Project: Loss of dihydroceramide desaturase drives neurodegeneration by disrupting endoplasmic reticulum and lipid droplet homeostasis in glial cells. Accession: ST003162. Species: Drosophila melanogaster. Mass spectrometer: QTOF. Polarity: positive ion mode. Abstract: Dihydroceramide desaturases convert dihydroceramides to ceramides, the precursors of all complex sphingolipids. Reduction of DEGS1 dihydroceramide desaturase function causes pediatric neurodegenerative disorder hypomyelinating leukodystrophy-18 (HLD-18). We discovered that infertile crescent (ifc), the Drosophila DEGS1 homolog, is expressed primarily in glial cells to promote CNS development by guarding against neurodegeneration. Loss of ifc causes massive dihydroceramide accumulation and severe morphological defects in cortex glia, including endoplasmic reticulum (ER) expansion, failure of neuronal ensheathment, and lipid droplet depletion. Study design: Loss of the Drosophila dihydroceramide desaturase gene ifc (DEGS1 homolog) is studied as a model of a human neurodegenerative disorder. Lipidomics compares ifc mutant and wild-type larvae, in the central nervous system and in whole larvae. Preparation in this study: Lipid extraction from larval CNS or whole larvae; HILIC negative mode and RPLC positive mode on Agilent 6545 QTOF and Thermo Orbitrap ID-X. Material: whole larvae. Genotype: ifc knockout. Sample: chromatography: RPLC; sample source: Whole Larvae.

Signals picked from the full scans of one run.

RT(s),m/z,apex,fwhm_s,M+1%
103,273.167,1.9e4,4,19
103,95.060,1.3e4,15,-
103,251.186,1.3e4,4,-
106,314.233,9.1e3,5,24
109,207.159,8.5e3,4,9
111,113.060,4.6e4,4,8
111,247.154,4.5e4,4,14
111,269.136,3.3e4,4,15
111,285.110,1.7e4,4,17
112,316.249,3.5e4,4,20
114,1014.545,9.2e3,5,127
115,360.275,4.4e4,4,20
120,336.229,2.6e5,4,19
123,342.263,3.9e4,4,23
124,387.179,1.1e5,4,24
124,404.206,9.7e4,4,24
124,488.300,6.1e4,4,29
124,425.135,4.6e4,4,24
124,474.284,3.8e4,4,41
124,431.216,3.0e4,4,27
124,445.232,2.6e4,4,-
124,460.268,1.5e4,4,32
124,105.068,1.5e4,4,9
124,502.242,1.5e4,4,31
124,267.121,1.1e4,4,19
126,386.290,2.0e4,9,-
132,362.244,7.3e4,4,22
134,338.244,1.2e5,4,23
134,350.244,4.7e4,5,20
136,246.243,2.4e5,4,16
136,583.255,2.2e4,4,38
136,228.232,3.5e4,4,16
139,113.060,1.0e5,5,7
139,318.192,9.7e4,5,17
139,301.165,2.8e4,5,17
139,323.147,2.1e4,5,19
139,339.121,9.8e3,5,16
140,147.076,9.9e3,37,-
141,344.280,2.8e5,4,19
142,130.050,2.0e4,39,10
